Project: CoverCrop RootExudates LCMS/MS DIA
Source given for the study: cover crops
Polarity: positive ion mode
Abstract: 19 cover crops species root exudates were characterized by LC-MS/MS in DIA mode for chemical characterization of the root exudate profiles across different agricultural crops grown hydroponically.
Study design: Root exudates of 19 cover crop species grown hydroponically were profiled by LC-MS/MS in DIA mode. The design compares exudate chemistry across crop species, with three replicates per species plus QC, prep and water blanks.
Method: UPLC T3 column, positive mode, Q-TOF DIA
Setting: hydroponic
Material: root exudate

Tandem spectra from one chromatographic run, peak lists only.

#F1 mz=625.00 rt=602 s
621.410 = 5
620.406 = 24
619.402 = 90
615.319 = 6
614.836 = 9
614.335 = 13
592.821 = 6
592.320 = 11
575.377 = 18
570.309 = 7
529.279 = 6
459.329 = 25
424.145 = 12
406.174 = 9
390.193 = 6
372.167 = 16
371.163 = 100
365.145 = 23
339.157 = 18
333.139 = 5
319.225 = 12
301.077 = 8
290.249 = 5
279.094 = 22
278.248 = 6
228.204 = 7
227.200 = 53
201.047 = 23
133.086 = 7
124.966 = 5
124.087 = 6
105.070 = 10
100.957 = 6
100.076 = 12
98.962 = 15
84.960 = 13

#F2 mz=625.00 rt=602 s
621.410 = 5
620.405 = 19
619.403 = 68
615.320 = 8
614.335 = 8
592.827 = 5
592.321 = 5
575.376 = 9
529.279 = 6
503.355 = 7
460.333 = 5
459.328 = 23
443.242 = 6
424.146 = 13
406.173 = 8
390.197 = 6
373.164 = 5
372.167 = 16
371.163 = 100
365.146 = 23
339.159 = 14
321.240 = 5
319.225 = 10
301.076 = 8
290.248 = 7
279.094 = 23
278.248 = 6
228.204 = 6
227.201 = 55
201.047 = 24
133.085 = 6
124.086 = 6
105.070 = 7
100.076 = 12
98.962 = 16
84.960 = 15

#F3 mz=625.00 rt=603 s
620.406 = 11
619.403 = 42
615.317 = 10
575.380 = 5
529.279 = 6
503.357 = 9
459.329 = 19
443.241 = 6
429.226 = 4
426.141 = 4
424.146 = 12
406.173 = 8
390.193 = 4
372.166 = 15
371.163 = 100
365.146 = 25
339.159 = 11
321.239 = 4
319.224 = 10
301.075 = 8
290.249 = 7
280.099 = 4
279.094 = 26
278.248 = 5
229.141 = 5
228.206 = 6
227.201 = 51
201.047 = 22
133.087 = 5
124.087 = 7
105.072 = 5
100.957 = 6
100.076 = 13
98.962 = 15
84.960 = 13
69.994 = 4

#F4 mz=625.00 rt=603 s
620.407 = 7
619.402 = 27
615.314 = 12
551.284 = 4
529.276 = 7
503.356 = 14
459.329 = 13
443.242 = 6
429.224 = 5
426.139 = 5
424.147 = 12
409.264 = 4
406.172 = 7
390.197 = 4
373.163 = 5
372.166 = 17
371.163 = 100
365.147 = 26
339.158 = 8
319.225 = 10
301.076 = 8
290.250 = 6
280.098 = 5
279.094 = 27
278.247 = 7
228.204 = 6
227.201 = 51
201.047 = 25
133.088 = 7
124.965 = 5
124.087 = 6
100.958 = 6
100.076 = 13
98.962 = 17
91.054 = 5
84.960 = 16

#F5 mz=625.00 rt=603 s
619.403 = 13
615.313 = 12
551.284 = 6
529.276 = 7
503.355 = 19
459.327 = 10
443.240 = 7
443.207 = 6
424.145 = 13
406.174 = 8
390.193 = 6
373.162 = 6
372.166 = 16
371.163 = 100
365.145 = 25
341.268 = 5
339.158 = 8
321.239 = 5
319.226 = 11
301.076 = 9
290.248 = 7
279.094 = 26
278.249 = 8
228.203 = 6
227.200 = 50
201.047 = 25
133.089 = 9
131.086 = 6
124.965 = 5
124.087 = 7
100.958 = 8
100.076 = 14
98.962 = 18
91.055 = 8
84.960 = 17
69.995 = 5

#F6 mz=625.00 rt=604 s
619.400 = 5
615.315 = 14
551.286 = 6
529.276 = 7
527.264 = 7
515.262 = 5
503.358 = 19
459.331 = 6
443.242 = 7
443.206 = 9
424.145 = 12
409.264 = 5
406.171 = 7
372.167 = 17
371.163 = 100
365.146 = 25
341.265 = 5
339.161 = 5
319.223 = 11
301.076 = 9
290.249 = 7
279.093 = 25
278.250 = 9
228.204 = 6
227.201 = 47
201.047 = 22
133.085 = 6
131.086 = 6
124.086 = 7
100.958 = 6
100.076 = 13
98.962 = 16
95.087 = 5
91.055 = 7
84.960 = 17
69.995 = 5

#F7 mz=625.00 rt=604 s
615.313 = 16
551.281 = 7
547.381 = 9
529.279 = 9
527.260 = 9
515.263 = 6
503.355 = 21
443.241 = 7
443.206 = 15
424.146 = 11
409.264 = 5
406.173 = 8
373.165 = 6
372.166 = 14
371.163 = 100
365.145 = 24
341.266 = 7
339.162 = 6
319.224 = 11
301.076 = 11
290.248 = 9
279.094 = 28
278.248 = 8
258.130 = 5
228.204 = 7
227.201 = 44
201.046 = 25
133.086 = 5
131.086 = 7
124.087 = 8
100.958 = 7
100.076 = 13
98.962 = 19
91.053 = 6
84.960 = 16
69.994 = 6

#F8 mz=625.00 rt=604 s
615.316 = 14
551.284 = 6
547.381 = 14
529.277 = 7
527.260 = 12
503.356 = 20
443.244 = 5
443.206 = 22
431.262 = 7
424.141 = 8
406.172 = 7
372.167 = 19
371.163 = 100
365.146 = 25
341.267 = 10
321.242 = 6
319.224 = 11
301.078 = 12
290.249 = 9
280.097 = 5
279.094 = 31
278.250 = 9
229.142 = 5
227.200 = 37
201.047 = 33
133.085 = 6
131.086 = 8
124.965 = 6
124.088 = 9
100.957 = 9
100.076 = 16
98.962 = 21
95.087 = 6
91.055 = 7
84.960 = 17
69.994 = 6

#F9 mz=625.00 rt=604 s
615.315 = 15
547.383 = 16
529.278 = 9
527.262 = 17
515.263 = 6
503.357 = 13
453.275 = 7
443.247 = 6
443.208 = 27
431.261 = 9
424.147 = 10
406.172 = 7
373.163 = 6
372.167 = 16
371.163 = 100
365.147 = 25
341.267 = 12
319.224 = 10
301.076 = 8
290.248 = 8
279.095 = 29
278.249 = 7
258.132 = 5
229.143 = 5
227.201 = 34
201.047 = 30
131.085 = 7
124.965 = 6
124.087 = 7
100.958 = 6
100.076 = 14
98.961 = 20
95.086 = 6
91.055 = 6
84.960 = 17
69.994 = 6

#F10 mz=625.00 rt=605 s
616.318 = 5
615.314 = 16
591.406 = 6
551.285 = 6
547.381 = 21
529.280 = 6
527.262 = 21
503.355 = 10
453.273 = 8
444.210 = 6
443.206 = 35
431.263 = 11
424.145 = 11
406.175 = 6
373.164 = 6
372.166 = 15
371.163 = 100
365.146 = 26
341.265 = 13
327.231 = 9
321.236 = 6
319.224 = 11
301.077 = 10
290.247 = 8
279.094 = 32
278.250 = 9
227.201 = 28
201.046 = 29
124.965 = 7
124.087 = 9
100.957 = 9
100.076 = 13
98.962 = 24
91.055 = 7
84.960 = 19
69.993 = 7

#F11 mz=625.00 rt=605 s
615.314 = 16
591.407 = 9
547.382 = 20
528.266 = 6
527.262 = 21
503.356 = 8
475.288 = 8
453.273 = 11
444.209 = 7
443.207 = 43
437.191 = 5
431.261 = 10
424.146 = 10
406.172 = 6
372.166 = 16
371.163 = 100
365.146 = 26
341.267 = 18
327.230 = 13
321.239 = 7
319.224 = 11
301.076 = 11
290.247 = 8
279.093 = 32
278.247 = 9
229.141 = 6
227.200 = 23
201.048 = 35
124.965 = 7
124.087 = 10
100.958 = 8
100.076 = 16
98.961 = 23
91.055 = 7
84.960 = 19
69.994 = 8

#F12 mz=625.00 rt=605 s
615.315 = 14
591.406 = 12
547.381 = 19
529.280 = 6
528.264 = 6
527.262 = 24
497.296 = 6
475.286 = 9
459.179 = 6
453.276 = 12
444.211 = 7
443.206 = 48
431.263 = 9
424.146 = 9
372.167 = 14
371.163 = 100
365.146 = 25
341.266 = 19
327.230 = 15
321.238 = 6
319.224 = 9
301.075 = 11
290.249 = 8
279.094 = 32
278.248 = 8
229.143 = 6
227.201 = 19
201.047 = 29
124.965 = 8
124.088 = 8
100.956 = 6
100.076 = 16
98.962 = 22
91.055 = 6
84.960 = 19
69.994 = 6

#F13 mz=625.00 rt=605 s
615.316 = 17
591.407 = 18
547.382 = 13
528.268 = 7
527.262 = 27
515.262 = 6
497.293 = 6
475.288 = 8
459.179 = 7
453.274 = 9
444.209 = 9
443.207 = 54
431.265 = 7
424.145 = 9
406.173 = 6
372.167 = 15
371.163 = 100
365.146 = 24
341.267 = 24
327.230 = 15
319.224 = 10
301.076 = 8
290.250 = 8
279.094 = 28
278.249 = 10
227.201 = 15
201.046 = 33
133.086 = 6
124.965 = 7
124.087 = 9
100.957 = 8
100.076 = 16
98.962 = 26
91.055 = 6
84.960 = 20
69.994 = 8

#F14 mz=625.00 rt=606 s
615.315 = 16
591.408 = 20
547.382 = 10
528.266 = 6
527.262 = 31
515.265 = 7
497.299 = 8
475.287 = 8
459.179 = 6
453.272 = 8
444.210 = 9
443.206 = 59
437.189 = 7
424.145 = 9
372.166 = 16
371.163 = 100
365.145 = 23
341.266 = 25
327.230 = 19
321.239 = 7
319.225 = 12
301.077 = 10
290.249 = 11
280.096 = 6
279.094 = 33
278.248 = 8
229.144 = 7
227.202 = 12
201.047 = 32
124.965 = 7
124.087 = 9
100.958 = 10
100.076 = 17
98.961 = 22
84.960 = 21
69.995 = 8

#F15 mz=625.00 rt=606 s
615.313 = 13
591.407 = 17
547.383 = 7
528.265 = 11
527.262 = 37
497.296 = 6
475.288 = 8
459.180 = 8
453.274 = 7
444.209 = 10
443.206 = 72
437.188 = 6
424.144 = 9
375.253 = 6
373.167 = 6
372.167 = 16
371.163 = 100
365.146 = 28
341.265 = 27
327.231 = 17
319.223 = 13
301.075 = 13
290.249 = 8
280.098 = 6
279.094 = 37
278.248 = 8
229.142 = 7
227.202 = 10
201.047 = 37
124.965 = 7
124.087 = 10
100.957 = 8
100.076 = 17
98.962 = 28
95.086 = 7
84.960 = 23

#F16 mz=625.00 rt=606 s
615.313 = 11
591.405 = 12
528.267 = 10
527.261 = 35
515.264 = 6
475.292 = 5
459.179 = 7
444.209 = 12
443.206 = 69
437.186 = 6
424.146 = 8
406.172 = 5
372.166 = 16
371.162 = 100
366.148 = 5
365.146 = 24
341.266 = 27
327.230 = 11
321.238 = 6
319.224 = 11
301.075 = 12
290.248 = 8
280.096 = 8
279.093 = 34
278.248 = 9
229.142 = 6
227.200 = 7
201.046 = 36
124.964 = 9
124.087 = 8
100.957 = 9
100.076 = 17
98.962 = 25
95.086 = 5
84.960 = 20
69.993 = 7

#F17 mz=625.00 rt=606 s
615.316 = 15
591.405 = 9
551.283 = 7
528.263 = 9
527.261 = 36
521.311 = 6
515.263 = 6
459.182 = 10
444.208 = 10
443.206 = 77
437.191 = 6
424.145 = 9
406.171 = 6
373.163 = 6
372.166 = 16
371.163 = 100
365.145 = 25
341.266 = 30
327.230 = 12
321.240 = 8
319.224 = 12
301.075 = 13
290.248 = 9
280.099 = 6
279.094 = 41
278.247 = 10
229.142 = 7
201.046 = 37
124.965 = 7
124.086 = 10
100.956 = 8
100.076 = 18
98.984 = 7
98.962 = 25
84.960 = 22
69.992 = 6

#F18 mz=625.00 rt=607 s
615.316 = 13
591.409 = 7
528.265 = 7
527.261 = 34
459.181 = 10
444.210 = 11
443.206 = 74
437.191 = 8
424.147 = 9
419.277 = 5
406.174 = 5
375.249 = 6
372.167 = 15
371.163 = 100
365.146 = 25
341.268 = 28
327.230 = 11
321.238 = 7
319.224 = 12
301.076 = 13
290.249 = 8
280.208 = 5
279.094 = 36
278.247 = 7
229.142 = 7
201.047 = 34
133.087 = 5
124.965 = 8
124.087 = 8
100.958 = 7
100.076 = 17
98.985 = 6
98.962 = 27
91.056 = 6
84.960 = 20
69.994 = 7

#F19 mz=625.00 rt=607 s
615.314 = 13
551.284 = 6
528.266 = 9
527.262 = 30
521.313 = 6
459.181 = 10
444.210 = 12
443.206 = 67
437.188 = 6
424.146 = 7
419.277 = 8
390.196 = 6
375.252 = 7
372.168 = 16
371.163 = 100
365.146 = 28
341.266 = 29
327.231 = 12
319.225 = 13
301.077 = 14
290.249 = 10
280.098 = 6
279.094 = 35
278.249 = 11
229.141 = 6
201.047 = 34
133.098 = 7
124.965 = 9
124.087 = 10
100.957 = 10
100.076 = 20
98.962 = 27
95.086 = 7
91.054 = 7
84.960 = 21
69.993 = 8

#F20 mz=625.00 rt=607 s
615.315 = 11
528.263 = 7
527.261 = 27
521.311 = 5
459.179 = 8
444.209 = 9
443.207 = 59
437.189 = 5
424.144 = 8
419.278 = 7
375.249 = 7
372.167 = 18
371.163 = 100
365.146 = 28
341.267 = 27
327.229 = 12
321.237 = 6
319.225 = 12
301.077 = 10
290.248 = 9
280.095 = 5
279.093 = 34
278.249 = 8
229.141 = 6
201.046 = 30
133.101 = 7
124.965 = 7
124.087 = 10
105.071 = 5
100.957 = 11
100.076 = 17
98.962 = 27
95.086 = 5
91.054 = 7
84.960 = 19
69.994 = 7

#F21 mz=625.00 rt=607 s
615.315 = 12
528.266 = 8
527.261 = 23
459.179 = 8
443.207 = 52
424.146 = 8
419.278 = 9
387.140 = 6
375.250 = 11
372.166 = 17
371.162 = 100
365.147 = 28
342.273 = 5
341.266 = 27
327.230 = 16
321.238 = 5
319.225 = 12
301.077 = 14
290.247 = 7
280.098 = 6
279.094 = 39
278.249 = 9
229.140 = 5
202.051 = 5
201.047 = 42
173.133 = 7
133.101 = 9
131.087 = 6
124.964 = 7
124.087 = 9
100.957 = 8
100.076 = 16
98.962 = 28
91.055 = 8
84.960 = 21
69.994 = 6

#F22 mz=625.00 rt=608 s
615.314 = 11
528.267 = 6
527.262 = 20
444.210 = 6
443.207 = 39
424.146 = 7
419.276 = 9
375.251 = 16
372.166 = 13
371.163 = 100
365.145 = 25
341.266 = 23
327.230 = 15
321.236 = 6
319.224 = 10
301.076 = 13
296.238 = 5
290.248 = 7
280.098 = 7
279.095 = 37
278.247 = 7
229.142 = 6
201.047 = 31
173.133 = 9
133.100 = 11
131.085 = 7
124.965 = 8
124.087 = 8
109.102 = 6
100.958 = 10
100.076 = 16
98.962 = 23
95.086 = 6
91.054 = 6
84.960 = 19
69.994 = 6

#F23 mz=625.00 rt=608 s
615.315 = 11
528.269 = 6
527.262 = 20
463.305 = 6
443.207 = 30
424.147 = 7
419.278 = 10
386.378 = 7
375.251 = 17
372.165 = 16
371.162 = 100
366.152 = 6
365.145 = 25
341.267 = 20
327.231 = 15
319.224 = 11
301.076 = 13
290.248 = 9
280.098 = 6
279.095 = 38
278.249 = 7
242.248 = 11
201.047 = 37
173.133 = 11
133.101 = 11
131.086 = 8
124.965 = 8
124.087 = 10
109.102 = 7
100.958 = 9
100.076 = 18
98.962 = 26
95.086 = 6
91.055 = 8
84.960 = 19
69.994 = 8

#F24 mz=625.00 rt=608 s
615.314 = 11
527.263 = 16
443.206 = 26
424.148 = 6
419.277 = 10
386.377 = 6
375.251 = 19
373.161 = 5
372.166 = 17
371.163 = 100
365.146 = 27
341.267 = 18
327.232 = 15
319.225 = 12
311.258 = 5
301.077 = 13
290.248 = 6
280.097 = 5
279.094 = 36
278.249 = 6
242.248 = 25
229.143 = 7
201.047 = 34
173.133 = 10
133.101 = 11
131.086 = 10
124.965 = 6
124.087 = 8
109.102 = 6
100.957 = 8
100.076 = 17
98.962 = 23
95.086 = 6
91.055 = 9
84.960 = 21
69.995 = 6

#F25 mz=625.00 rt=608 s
615.316 = 9
527.264 = 17
463.306 = 6
443.246 = 6
443.205 = 16
424.147 = 6
419.273 = 7
386.378 = 7
375.250 = 22
372.165 = 17
371.162 = 100
365.146 = 26
341.266 = 16
327.229 = 12
319.223 = 11
301.075 = 12
290.250 = 9
280.097 = 7
279.093 = 33
278.249 = 9
243.252 = 8
242.248 = 48
229.144 = 7
201.047 = 36
173.133 = 10
133.101 = 13
131.085 = 9
124.086 = 9
109.101 = 5
100.957 = 9
100.075 = 15
98.961 = 26
95.085 = 5
91.054 = 7
84.960 = 19
69.993 = 6

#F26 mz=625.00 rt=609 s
615.315 = 11
529.279 = 6
527.262 = 17
463.301 = 7
443.206 = 13
419.278 = 8
406.175 = 6
386.380 = 8
375.251 = 23
372.167 = 17
371.163 = 100
366.150 = 6
365.146 = 25
341.268 = 16
327.229 = 12
319.224 = 11
301.076 = 10
290.250 = 8
280.098 = 6
279.094 = 35
278.247 = 8
243.252 = 10
242.248 = 81
201.047 = 35
173.133 = 9
133.102 = 11
131.085 = 7
124.965 = 7
124.088 = 9
100.957 = 8
100.076 = 16
98.962 = 26
95.087 = 6
91.055 = 7
84.960 = 21
69.994 = 7

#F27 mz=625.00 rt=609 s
615.313 = 11
529.279 = 5
527.262 = 12
463.305 = 9
443.202 = 6
424.146 = 7
419.276 = 10
386.382 = 6
375.251 = 25
372.167 = 15
371.163 = 86
365.145 = 22
349.173 = 5
341.266 = 11
327.230 = 9
319.225 = 8
301.077 = 10
290.249 = 7
280.099 = 6
279.094 = 29
278.249 = 8
243.252 = 16
242.248 = 100
229.142 = 5
201.047 = 31
133.101 = 7
124.966 = 5
124.088 = 8
102.092 = 5
100.957 = 10
100.077 = 16
98.962 = 25
95.085 = 5
91.054 = 7
84.960 = 16
69.993 = 6

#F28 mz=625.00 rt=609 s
615.315 = 10
529.277 = 4
527.261 = 10
507.330 = 4
463.304 = 7
443.241 = 4
424.148 = 6
419.278 = 10
375.250 = 20
372.167 = 12
371.163 = 74
365.146 = 20
341.267 = 11
327.230 = 6
319.225 = 8
301.075 = 8
290.249 = 5
279.093 = 24
278.249 = 7
243.252 = 15
242.248 = 100
229.140 = 5
201.046 = 23
133.101 = 4
124.965 = 6
124.087 = 7
100.958 = 7
100.076 = 12
98.962 = 19
91.054 = 5
84.960 = 14
69.994 = 6

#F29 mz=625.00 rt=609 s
615.313 = 8
527.263 = 11
507.329 = 5
463.301 = 7
443.241 = 4
424.146 = 5
419.277 = 12
375.250 = 20
372.164 = 11
371.162 = 67
365.145 = 18
341.267 = 9
319.224 = 7
301.076 = 10
290.248 = 5
280.098 = 4
279.093 = 28
278.249 = 6
243.252 = 16
242.248 = 100
229.142 = 4
201.046 = 24
124.965 = 4
124.087 = 7
102.092 = 4
100.958 = 8
100.075 = 11
98.962 = 20
91.055 = 5
84.959 = 13
69.994 = 6

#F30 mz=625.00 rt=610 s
615.314 = 15
527.262 = 9
507.331 = 6
463.303 = 9
443.243 = 6
424.144 = 4
420.280 = 4
419.278 = 19
376.255 = 4
375.251 = 20
372.166 = 12
371.163 = 76
365.146 = 19
355.283 = 4
341.268 = 10
327.078 = 4
319.224 = 8
301.076 = 7
290.249 = 6
280.099 = 5
279.094 = 30
278.251 = 7
243.251 = 15
242.248 = 100
229.140 = 5
201.047 = 27
124.966 = 7
124.086 = 7
102.092 = 5
100.958 = 10
100.076 = 14
98.962 = 23
95.086 = 5
91.055 = 5
84.960 = 16
69.994 = 6

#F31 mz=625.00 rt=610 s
615.315 = 19
527.261 = 11
507.329 = 7
463.303 = 11
443.242 = 6
424.149 = 7
420.280 = 6
419.277 = 29
375.251 = 24
372.166 = 13
371.163 = 88
365.146 = 20
355.283 = 7
341.267 = 14
327.080 = 8
321.237 = 7
319.226 = 12
301.076 = 13
290.249 = 7
280.098 = 7
279.094 = 34
278.250 = 9
243.252 = 13
242.248 = 100
229.141 = 6
201.047 = 37
124.966 = 9
124.087 = 9
102.092 = 6
100.957 = 9
100.076 = 20
98.962 = 32
95.086 = 6
91.055 = 5
84.960 = 19
69.993 = 7

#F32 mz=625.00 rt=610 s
616.314 = 8
615.314 = 31
527.262 = 11
515.260 = 6
507.331 = 13
463.302 = 14
443.240 = 11
424.146 = 6
420.282 = 10
419.277 = 46
375.251 = 29
372.167 = 19
371.163 = 100
365.146 = 27
355.282 = 12
341.268 = 16
327.232 = 7
327.079 = 13
319.223 = 12
301.076 = 14
290.248 = 9
282.221 = 6
280.095 = 7
279.094 = 43
278.248 = 9
243.252 = 12
242.248 = 88
201.047 = 39
124.966 = 11
124.087 = 12
100.957 = 15
100.077 = 24
98.961 = 38
95.086 = 7
91.055 = 8
84.960 = 25

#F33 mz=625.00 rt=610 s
616.317 = 11
615.314 = 38
551.355 = 9
527.262 = 15
515.263 = 10
507.329 = 14
463.302 = 18
443.240 = 13
420.281 = 14
419.276 = 61
376.257 = 7
375.251 = 29
372.168 = 15
371.163 = 100
365.147 = 27
355.282 = 18
341.266 = 15
339.327 = 12
327.080 = 15
321.239 = 8
319.223 = 18
301.075 = 16
290.248 = 10
280.097 = 9
279.095 = 52
278.249 = 11
243.252 = 9
242.248 = 65
201.047 = 48
124.964 = 12
124.087 = 13
100.958 = 16
100.077 = 28
98.961 = 45
84.960 = 28
69.994 = 9

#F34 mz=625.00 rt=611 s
616.319 = 12
615.312 = 39
551.356 = 10
527.262 = 18
515.263 = 11
507.328 = 9
463.303 = 20
458.420 = 11
443.242 = 14
420.281 = 17
419.276 = 78
375.252 = 19
372.167 = 17
371.163 = 100
365.147 = 28
355.282 = 21
341.265 = 14
339.326 = 26
327.080 = 13
319.224 = 18
301.076 = 19
290.249 = 11
280.099 = 10
279.094 = 52
278.249 = 11
242.248 = 35
229.141 = 9
201.047 = 50
124.965 = 13
124.087 = 16
100.957 = 16
100.077 = 29
98.962 = 45
91.054 = 9
84.960 = 28
69.994 = 11

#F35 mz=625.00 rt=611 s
616.317 = 13
615.314 = 50
551.356 = 15
527.262 = 24
515.263 = 13
507.331 = 20
463.304 = 27
458.422 = 21
443.240 = 13
420.282 = 22
419.277 = 100
375.251 = 20
372.166 = 11
371.163 = 98
365.147 = 26
355.284 = 26
341.266 = 13
340.332 = 10
339.326 = 54
327.079 = 11
319.225 = 21
301.077 = 20
290.249 = 16
279.094 = 61
278.250 = 13
242.249 = 18
229.142 = 11
201.047 = 62
124.965 = 17
124.087 = 16
100.957 = 17
100.075 = 24
98.962 = 50
91.054 = 9
84.960 = 32
69.994 = 12

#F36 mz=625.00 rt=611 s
616.320 = 12
615.318 = 40
551.357 = 14
527.264 = 27
507.329 = 17
463.306 = 30
458.423 = 26
443.243 = 12
420.281 = 19
419.278 = 100
375.255 = 14
371.165 = 70
365.149 = 19
355.285 = 20
340.331 = 12
339.328 = 53
319.228 = 17
301.077 = 17
290.250 = 11
279.095 = 51
201.048 = 50
187.112 = 13
124.966 = 31
124.089 = 24
100.957 = 30
100.076 = 55
98.961 = 92
95.086 = 15
91.055 = 15
84.960 = 96
81.071 = 15
70.992 = 23
69.994 = 53
58.066 = 18
58.029 = 17
57.935 = 19

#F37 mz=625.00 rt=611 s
616.317 = 14
615.315 = 42
595.380 = 10
551.354 = 19
527.260 = 30
507.328 = 20
464.308 = 13
463.303 = 45
458.421 = 26
443.241 = 13
420.281 = 21
419.276 = 100
375.253 = 11
372.166 = 13
371.163 = 72
365.146 = 17
355.285 = 19
340.331 = 13
339.325 = 58
327.232 = 13
319.226 = 21
301.075 = 21
290.249 = 14
280.097 = 11
279.094 = 62
278.247 = 9
229.142 = 9
201.046 = 63
187.113 = 16
124.965 = 15
124.088 = 15
100.958 = 19
100.076 = 30
98.962 = 55
84.960 = 34
69.994 = 12

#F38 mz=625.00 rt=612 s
616.319 = 10
615.314 = 33
595.383 = 13
551.358 = 16
527.262 = 26
507.329 = 17
464.307 = 13
463.303 = 57
458.421 = 17
443.242 = 13
420.280 = 18
419.277 = 100
375.251 = 8
371.164 = 55
365.145 = 12
355.282 = 13
340.328 = 8
339.327 = 46
327.231 = 16
319.224 = 20
301.077 = 14
290.246 = 10
280.097 = 8
279.094 = 50
278.249 = 12
229.141 = 8
201.047 = 47
187.113 = 20
124.965 = 12
124.087 = 13
100.958 = 17
100.076 = 23
98.962 = 46
95.086 = 8
84.960 = 30
69.994 = 10

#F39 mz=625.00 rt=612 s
616.322 = 10
615.316 = 31
595.382 = 13
551.357 = 20
528.267 = 8
527.262 = 22
515.262 = 9
507.330 = 21
464.307 = 16
463.303 = 81
458.421 = 15
443.242 = 13
420.281 = 22
419.276 = 100
371.164 = 50
365.145 = 13
355.283 = 11
339.325 = 29
327.232 = 20
321.241 = 9
319.224 = 20
301.076 = 20
290.249 = 9
280.097 = 9
279.094 = 59
278.250 = 11
229.141 = 10
201.047 = 58
187.112 = 21
124.965 = 15
124.087 = 15
100.958 = 16
100.076 = 26
98.962 = 49
84.959 = 29
69.994 = 10

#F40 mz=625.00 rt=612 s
616.318 = 9
615.315 = 29
595.382 = 15
551.355 = 18
527.263 = 19
507.328 = 29
464.308 = 22
463.302 = 92
458.419 = 9
443.242 = 12
420.281 = 19
419.277 = 100
372.170 = 10
371.166 = 50
365.146 = 9
355.285 = 9
339.326 = 23
327.229 = 29
319.224 = 18
311.255 = 10
301.076 = 19
290.250 = 11
280.096 = 10
279.094 = 55
278.249 = 13
229.142 = 10
201.047 = 60
187.111 = 16
124.965 = 15
124.088 = 15
100.957 = 18
100.076 = 28
98.962 = 53
91.055 = 9
84.960 = 33
69.994 = 12
